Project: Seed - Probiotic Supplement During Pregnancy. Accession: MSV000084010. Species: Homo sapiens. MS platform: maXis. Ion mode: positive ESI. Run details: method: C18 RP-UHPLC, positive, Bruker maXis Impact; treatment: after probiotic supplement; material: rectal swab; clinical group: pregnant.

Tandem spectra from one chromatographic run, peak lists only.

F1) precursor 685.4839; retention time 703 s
380.2478 / 53; 380.7470 / 39; 389.2524 / 62; 409.2637 / 86; 438.2904 / 49
447.2991 / 84; 467.3073 / 100; 467.8121 / 55; 496.3305 / 68; 505.3310 / 47
563.3803 / 66; 621.4157 / 55; 679.4653 / 59; 680.4586 / 51

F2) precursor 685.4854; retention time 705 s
380.2481 / 48; 389.2553 / 53; 409.2682 / 100; 438.2895 / 83; 438.7931 / 52
447.2980 / 85; 467.3087 / 65; 496.3313 / 86; 496.8339 / 45; 505.3327 / 71
525.3525 / 54; 563.3810 / 46; 621.4242 / 88; 679.4637 / 97; 682.5808 / 45
685.4868 / 47

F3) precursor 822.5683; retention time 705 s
117.0889 / 1; 380.2437 / 1; 438.2879 / 1; 496.3279 / 1; 496.8345 / 1
525.3400 / 1; 525.8497 / 1; 686.8032 / 5; 687.1399 / 6; 687.4731 / 3
687.8123 / 2; 688.1317 / 1; 822.5685 / 100

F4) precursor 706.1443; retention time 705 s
226.9523 / 1; 365.1381 / 12; 366.1400 / 2; 686.8019 / 88; 687.1359 / 100
687.4698 / 51; 687.8060 / 23; 688.1397 / 7; 688.4690 / 2; 706.1473 / 42

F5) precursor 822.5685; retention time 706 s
117.0934 / 1; 226.9520 / 1; 496.3355 / 1; 686.7992 / 5; 687.1362 / 4
687.4702 / 4; 687.8022 / 1; 688.1325 / 1; 764.5200 / 1; 764.8544 / 1
783.8795 / 1; 822.5662 / 100

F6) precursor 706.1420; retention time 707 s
90.9782 / 1; 226.9518 / 2; 365.1382 / 15; 366.1401 / 2; 686.8020 / 97
687.1353 / 100; 687.4713 / 58; 687.8035 / 26; 688.1385 / 8; 688.4729 / 1
706.1469 / 62

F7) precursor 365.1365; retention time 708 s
90.9770 / 31; 105.0362 / 8; 129.9866 / 5; 158.9630 / 17; 226.9533 / 9
243.1015 / 12; 365.1367 / 100

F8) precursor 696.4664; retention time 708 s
81.0314 / 2; 175.1412 / 2; 200.9541 / 2; 216.9244 / 2; 226.9530 / 3
233.0765 / 6; 234.0816 / 3; 337.1100 / 4; 351.2237 / 2; 379.2455 / 3
409.2669 / 4; 437.2819 / 5; 445.2774 / 2; 466.3023 / 3; 495.3260 / 3
524.8403 / 2; 525.3428 / 2; 553.3577 / 2; 554.3683 / 2; 629.4497 / 6
630.4481 / 2; 631.4603 / 2; 667.7766 / 2; 680.7975 / 8; 681.1279 / 5
681.8118 / 2; 682.1528 / 2; 692.7834 / 2; 693.1283 / 3; 693.4617 / 3
694.4858 / 2; 694.6237 / 2; 696.4680 / 100

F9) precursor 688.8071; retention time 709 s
686.8010 / 85; 687.1359 / 100; 688.8065 / 1

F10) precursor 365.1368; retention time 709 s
90.9768 / 18; 105.0344 / 4; 158.9642 / 8; 243.1015 / 8; 362.2451 / 4
365.1358 / 100

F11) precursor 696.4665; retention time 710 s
158.9647 / 3; 216.9214 / 3; 226.9516 / 9; 233.0719 / 3; 379.2386 / 2
380.2476 / 2; 387.2314 / 4; 399.2587 / 2; 408.2589 / 2; 408.7611 / 3
409.2676 / 3; 437.2810 / 5; 438.2898 / 4; 445.2755 / 2; 447.2958 / 3
466.2989 / 4; 467.3002 / 3; 495.3195 / 2; 553.3571 / 2; 621.4141 / 2
629.4525 / 3; 630.4517 / 3; 680.7990 / 6; 681.1328 / 6; 681.4649 / 5
681.7944 / 3; 692.7876 / 3; 693.1342 / 3; 694.6145 / 2; 696.4678 / 100

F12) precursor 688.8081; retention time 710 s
686.8007 / 87; 687.1353 / 100

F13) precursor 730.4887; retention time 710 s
64.9805 / 4; 129.9870 / 5; 158.9651 / 10; 226.9522 / 12; 287.1435 / 4
345.1871 / 5; 365.1520 / 6; 686.4447 / 10; 686.8011 / 63; 687.1328 / 64
687.4673 / 57; 687.8044 / 9; 688.1430 / 9; 688.7958 / 4; 700.1382 / 7
705.4804 / 28; 705.8088 / 37; 706.1489 / 59; 706.4841 / 54; 706.8084 / 25
707.1483 / 7; 707.4810 / 5; 707.8118 / 4; 728.4909 / 4; 730.4883 / 100

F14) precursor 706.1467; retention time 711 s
90.9783 / 1; 129.9886 / 1; 158.9645 / 1; 226.9514 / 1; 337.1075 / 1
365.1367 / 7; 366.1379 / 1; 677.4443 / 1; 686.4572 / 1; 686.8007 / 40
686.9789 / 1; 687.1355 / 36; 687.4709 / 24; 687.8057 / 8; 688.1367 / 3
706.1471 / 100

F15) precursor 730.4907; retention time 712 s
216.9273 / 5; 226.9529 / 7; 243.9392 / 5; 265.9658 / 6; 686.4390 / 11
686.7980 / 46; 687.1372 / 53; 687.4705 / 43; 687.7989 / 22; 688.1378 / 7
705.4781 / 34; 705.8093 / 40; 706.1482 / 87; 706.4846 / 87; 706.8170 / 49
707.1507 / 22; 707.4941 / 6; 711.1363 / 7; 730.4899 / 100

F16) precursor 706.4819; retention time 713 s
226.9522 / 1; 365.1359 / 5; 366.1385 / 1; 686.8005 / 27; 687.1345 / 26
687.4708 / 15; 687.8020 / 8; 688.1403 / 3; 706.4823 / 100

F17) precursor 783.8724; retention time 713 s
158.9668 / 1; 438.2878 / 1; 496.3356 / 1; 686.8024 / 1; 687.1368 / 1
687.4689 / 1; 687.8018 / 1; 782.1938 / 1; 783.8711 / 100

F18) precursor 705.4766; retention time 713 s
115.0757 / 1; 115.9647 / 1; 140.0690 / 1; 158.9640 / 1; 216.9255 / 1
226.9536 / 2; 322.2093 / 1; 337.1039 / 1; 365.1381 / 14; 366.1433 / 3
409.2648 / 1; 467.3162 / 1; 496.3381 / 1; 505.3390 / 1; 583.8900 / 1
686.8030 / 45; 687.1371 / 45; 687.4703 / 25; 687.8011 / 9; 688.1418 / 2
705.4771 / 100

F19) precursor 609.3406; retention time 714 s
129.9854 / 3; 158.9624 / 5; 226.9554 / 5; 255.9356 / 3; 607.3228 / 25
609.3402 / 100

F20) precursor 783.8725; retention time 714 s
226.9511 / 1; 686.8098 / 1; 687.1341 / 1; 687.4665 / 1; 706.1449 / 1
706.4778 / 1; 781.1924 / 1; 781.8068 / 1; 782.2060 / 1; 783.8737 / 100

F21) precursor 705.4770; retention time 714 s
81.0309 / 1; 158.9666 / 2; 226.9522 / 2; 337.1053 / 2; 365.1352 / 17
366.1370 / 1; 389.2633 / 1; 467.3079 / 4; 496.3363 / 2; 621.4133 / 2
661.4572 / 1; 686.8006 / 36; 687.1356 / 40; 687.3802 / 2; 687.4702 / 26
687.8065 / 6; 688.1367 / 3; 705.4762 / 100

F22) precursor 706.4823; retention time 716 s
365.1367 / 2; 686.8006 / 4; 687.1356 / 4; 687.4713 / 3; 687.8025 / 1
706.4825 / 100

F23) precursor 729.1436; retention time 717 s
226.9496 / 2; 265.9602 / 3; 685.4297 / 2; 686.4327 / 3; 686.7975 / 12
687.1407 / 8; 687.4693 / 6; 687.8091 / 3; 705.4780 / 7; 705.8185 / 7
706.1494 / 82; 706.4837 / 100; 706.6055 / 2; 706.8152 / 55; 707.1523 / 21
707.4824 / 15; 707.8212 / 6; 725.5850 / 4; 725.8298 / 4; 726.1742 / 2

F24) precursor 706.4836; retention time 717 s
365.1363 / 1; 686.8016 / 2; 687.1351 / 3; 687.4717 / 2; 687.8061 / 1
706.4832 / 100

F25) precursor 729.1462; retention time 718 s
129.9893 / 2; 158.9640 / 2; 216.9245 / 2; 226.9494 / 2; 337.1073 / 2
685.4410 / 4; 686.4474 / 2; 686.7984 / 4; 687.1393 / 3; 687.4619 / 3
687.7957 / 2; 700.4810 / 2; 705.4701 / 3; 705.8102 / 4; 706.1492 / 82
706.2347 / 2; 706.4841 / 100; 706.8179 / 71; 707.1518 / 31; 707.3105 / 2
707.4846 / 9; 707.8250 / 3; 711.1407 / 2; 725.5947 / 1; 725.8226 / 2
726.1567 / 2; 726.5898 / 2

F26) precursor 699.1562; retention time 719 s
117.0925 / 26; 175.1334 / 18; 186.1247 / 20; 313.1984 / 31; 322.2066 / 17
351.2249 / 41; 371.2400 / 33; 380.2452 / 57; 380.7497 / 29; 389.2518 / 45
408.2629 / 16; 409.2672 / 79; 409.7683 / 43; 438.2882 / 71; 438.7888 / 39
447.2920 / 45; 448.3017 / 15; 466.3030 / 19; 467.3109 / 100; 467.8118 / 42
468.3103 / 17; 495.3282 / 23; 496.3299 / 48; 496.8276 / 31; 505.3343 / 22
525.3527 / 49; 525.8500 / 25; 554.3716 / 28; 554.8792 / 31; 583.3871 / 23
612.4183 / 16; 679.4588 / 17; 696.1325 / 70; 696.4643 / 66; 696.7972 / 52
697.1351 / 27

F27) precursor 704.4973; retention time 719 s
186.1252 / 18; 351.2197 / 15; 365.1331 / 100; 380.2451 / 21; 389.2551 / 16
409.2697 / 16; 409.7731 / 19; 438.2926 / 21; 467.3103 / 22; 505.3407 / 24
563.3791 / 16; 612.4092 / 15; 621.4280 / 16; 679.4562 / 19; 686.8019 / 49
687.1364 / 42; 687.4731 / 51; 701.2332 / 18

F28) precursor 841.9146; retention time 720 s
129.9886 / 2; 216.9238 / 3; 226.9493 / 6; 687.1348 / 2; 706.1428 / 5
706.4830 / 6; 706.8134 / 3; 707.1496 / 2; 783.5379 / 7; 783.8727 / 8
784.2171 / 8; 784.5388 / 3; 822.2294 / 6; 822.5714 / 9; 822.9041 / 7
823.2391 / 4; 841.9127 / 100

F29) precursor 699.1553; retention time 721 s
117.0923 / 32; 157.1033 / 18; 175.1336 / 24; 186.1245 / 25; 313.1948 / 15
331.2090 / 27; 342.2208 / 16; 351.2267 / 37; 371.2426 / 18; 380.2463 / 69
380.7450 / 20; 389.2546 / 59; 409.2679 / 100; 409.7676 / 38; 410.2729 / 17
437.2781 / 17; 438.2881 / 91; 438.7926 / 42; 447.2946 / 59; 466.3014 / 20
467.3089 / 92; 467.8113 / 49; 496.3311 / 67; 496.8334 / 38; 503.3198 / 16
505.3351 / 32; 525.3514 / 52; 525.8529 / 37; 554.3734 / 37; 554.8707 / 18
583.3925 / 30; 612.9146 / 17; 679.4623 / 22; 696.1296 / 35; 696.4630 / 36
696.7989 / 34

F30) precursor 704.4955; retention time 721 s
351.2253 / 15; 365.1372 / 100; 389.2496 / 18; 409.2777 / 16; 438.2906 / 28
447.2914 / 23; 467.3089 / 24; 496.3311 / 20; 505.3355 / 21; 563.3745 / 16
679.4595 / 25; 686.7937 / 17; 687.1356 / 45; 687.4750 / 22; 701.4780 / 20
